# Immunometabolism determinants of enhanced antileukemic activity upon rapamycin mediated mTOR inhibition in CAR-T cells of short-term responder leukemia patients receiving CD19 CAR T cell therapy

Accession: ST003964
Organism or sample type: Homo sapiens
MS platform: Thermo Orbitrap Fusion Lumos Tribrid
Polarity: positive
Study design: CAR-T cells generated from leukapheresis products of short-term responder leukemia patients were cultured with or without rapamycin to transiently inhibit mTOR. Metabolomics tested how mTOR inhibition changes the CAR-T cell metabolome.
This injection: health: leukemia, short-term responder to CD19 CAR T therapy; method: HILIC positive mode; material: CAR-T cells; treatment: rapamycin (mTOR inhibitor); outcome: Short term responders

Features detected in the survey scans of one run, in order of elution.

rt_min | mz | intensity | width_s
1.55 | 127.087 | 1.2e5 | 14
1.56 | 81.045 | 7.3e5 | 16
1.56 | 100.076 | 6.7e5 | 19
1.56 | 208.170 | 3.6e5 | 69
1.56 | 174.149 | 1.4e5 | 6
1.56 | 324.202 | 1.3e5 | 21
1.56 | 107.060 | 1.2e5 | 28
1.56 | 398.238 | 1.1e5 | 20
1.57 | 371.101 | 6.0e5 | 334
1.57 | 109.101 | 2.8e5 | 39
1.57 | 107.086 | 2.0e5 | 82
1.57 | 292.227 | 1.4e5 | 10
1.57 | 193.122 | 1.3e5 | 42
1.58 | 663.454 | 1.1e6 | 342
1.58 | 248.059 | 1.8e5 | 29
1.58 | 805.548 | 1.6e5 | 19
1.58 | 354.337 | 1.5e5 | 28
1.58 | 373.098 | 1.4e5 | 59
1.58 | 310.918 | 1.2e5 | 15
1.59 | 452.394 | 1.6e5 | 10
1.59 | 392.228 | 1.5e5 | 15
1.59 | 295.227 | 1.4e5 | 13
1.59 | 512.415 | 1.4e5 | 10
1.60 | 352.321 | 3.6e5 | 26
1.60 | 680.480 | 3.4e5 | 33
1.60 | 655.315 | 3.3e5 | 4
1.60 | 170.118 | 2.9e5 | 20
1.60 | 807.563 | 1.8e5 | 10
1.60 | 672.343 | 1.1e5 | 2
1.61 | 115.075 | 2.0e5 | 24
1.61 | 606.553 | 1.5e5 | 19
1.61 | 570.457 | 1.4e5 | 25
1.61 | 304.176 | 1.3e5 | 29
1.61 | 759.564 | 7.5e5 | 16
1.61 | 311.185 | 5.5e5 | 5
1.61 | 310.201 | 3.3e5 | 217
1.61 | 297.133 | 3.2e5 | 9
1.61 | 438.379 | 2.5e5 | 33
1.61 | 123.117 | 2.2e5 | 41
1.61 | 111.080 | 2.1e5 | 32
1.61 | 195.138 | 1.6e5 | 25
1.61 | 258.206 | 1.6e5 | 53
1.61 | 209.117 | 1.5e5 | 12
1.61 | 448.233 | 1.3e5 | 3
1.61 | 293.175 | 1.3e5 | 18
1.61 | 221.117 | 1.3e5 | 25
1.61 | 279.232 | 1.2e5 | 11
1.61 | 350.181 | 1.2e5 | 8
1.62 | 166.097 | 1.2e6 | 8
1.62 | 165.113 | 8.2e5 | 6
1.62 | 123.080 | 7.1e5 | 221
1.62 | 294.207 | 5.9e5 | 9
1.62 | 279.093 | 2.9e5 | 122
1.62 | 311.269 | 2.4e5 | 4
1.62 | 272.150 | 2.1e5 | 17
1.62 | 290.160 | 2.1e5 | 25
1.62 | 169.086 | 2.0e5 | 10
1.62 | 334.186 | 1.8e5 | 11
1.62 | 372.102 | 1.8e5 | 12
1.62 | 628.194 | 1.8e5 | 54
1.62 | 99.044 | 1.6e5 | 17
1.62 | 169.097 | 1.6e5 | 6
1.62 | 321.315 | 1.4e5 | 26
1.62 | 426.233 | 1.4e5 | 5
1.62 | 270.279 | 1.4e5 | 17
1.62 | 196.133 | 1.4e5 | 9
1.62 | 214.144 | 1.3e5 | 16
1.62 | 280.191 | 1.3e5 | 32
1.62 | 408.223 | 1.3e5 | 16
1.62 | 414.233 | 1.3e5 | 6
1.62 | 292.191 | 1.3e5 | 16
1.62 | 133.101 | 1.2e5 | 35
1.62 | 297.243 | 1.2e5 | 8
1.62 | 154.123 | 1.2e5 | 28
1.62 | 210.113 | 1.2e5 | 12
1.63 | 97.065 | 4.6e5 | 228
1.63 | 386.276 | 2.3e5 | 3
1.63 | 447.201 | 1.9e5 | 5
1.63 | 117.102 | 1.3e5 | 8
1.63 | 168.113 | 1.3e5 | 6
1.63 | 472.275 | 1.3e5 | 4
1.64 | 81.017 | 5.9e5 | 16
1.64 | 385.274 | 4.7e5 | 4
1.64 | 430.301 | 2.8e5 | 3
1.64 | 429.191 | 2.7e5 | 8
1.64 | 144.975 | 2.4e5 | 4
1.64 | 474.415 | 2.2e5 | 3
1.64 | 362.217 | 1.4e5 | 8
1.64 | 702.213 | 1.4e5 | 43
1.64 | 325.222 | 1.3e5 | 7
1.64 | 155.107 | 1.2e5 | 24
1.64 | 139.112 | 1.2e5 | 24
1.64 | 196.072 | 1.2e5 | 4
1.64 | 137.071 | 1.2e5 | 21
1.65 | 387.289 | 3.2e5 | 5
1.65 | 361.274 | 2.1e5 | 6
1.65 | 328.233 | 2.0e5 | 2
1.65 | 389.305 | 1.9e5 | 6
1.65 | 212.128 | 1.8e5 | 6
1.65 | 576.395 | 1.5e5 | 4
